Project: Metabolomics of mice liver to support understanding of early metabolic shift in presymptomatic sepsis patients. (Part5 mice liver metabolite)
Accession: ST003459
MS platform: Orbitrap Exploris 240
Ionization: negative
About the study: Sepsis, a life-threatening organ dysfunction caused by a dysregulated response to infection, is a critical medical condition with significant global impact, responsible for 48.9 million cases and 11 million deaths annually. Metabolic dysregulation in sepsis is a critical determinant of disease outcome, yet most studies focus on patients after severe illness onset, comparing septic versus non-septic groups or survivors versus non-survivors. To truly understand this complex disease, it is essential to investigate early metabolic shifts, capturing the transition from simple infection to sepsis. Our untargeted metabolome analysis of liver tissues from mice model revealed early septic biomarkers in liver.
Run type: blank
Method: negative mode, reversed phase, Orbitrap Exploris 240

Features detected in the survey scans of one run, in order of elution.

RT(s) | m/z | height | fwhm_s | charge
479 | 624.707 | 4.5e4 | 18 | -
479 | 102.957 | 3.5e4 | 8 | -
479 | 156.895 | 3.2e4 | 8 | -
479 | 179.903 | 2.7e4 | 8 | -
479 | 102.933 | 7.7e4 | 5 | -
479 | 435.206 | 6.7e4 | 4 | -
479 | 130.984 | 4.0e4 | 35 | -
479 | 398.887 | 3.9e4 | 32 | -
479 | 320.834 | 3.3e4 | 11 | -
479 | 136.984 | 2.9e4 | 25 | -
479 | 146.884 | 2.5e4 | 7 | -
480 | 223.901 | 8.7e4 | 15 | -
480 | 256.921 | 3.5e4 | 30 | -
480 | 124.891 | 2.9e4 | 5 | -
480 | 197.939 | 2.8e4 | 5 | -
480 | 475.780 | 2.8e4 | 5 | -
481 | 123.878 | 1.0e5 | 58 | -
481 | 178.911 | 5.1e4 | 54 | -
481 | 436.132 | 4.4e4 | 59 | -
481 | 793.691 | 4.4e4 | 22 | -
481 | 403.849 | 3.7e4 | 13 | -
481 | 756.740 | 3.6e4 | 22 | -
481 | 766.695 | 3.6e4 | 22 | -
481 | 437.221 | 3.6e4 | 4 | -
481 | 380.922 | 3.4e4 | 24 | -
481 | 539.825 | 3.4e4 | 18 | -
481 | 451.808 | 3.0e4 | 7 | -
481 | 630.764 | 2.9e4 | 5 | -
481 | 126.905 | 2.7e4 | 5 | -
481 | 657.717 | 2.6e4 | 7 | -
481 | 159.009 | 2.4e4 | 4 | -
481 | 371.901 | 8.5e4 | 77 | -
481 | 174.926 | 5.2e4 | 7 | -
481 | 174.951 | 4.1e4 | 32 | -
481 | 171.947 | 3.9e4 | 14 | -
481 | 86.947 | 3.8e4 | 14 | -
481 | 285.853 | 3.3e4 | 8 | -
481 | 259.873 | 3.3e4 | 3 | -
481 | 305.870 | 3.3e4 | 20 | -
481 | 141.936 | 3.2e4 | 26 | -
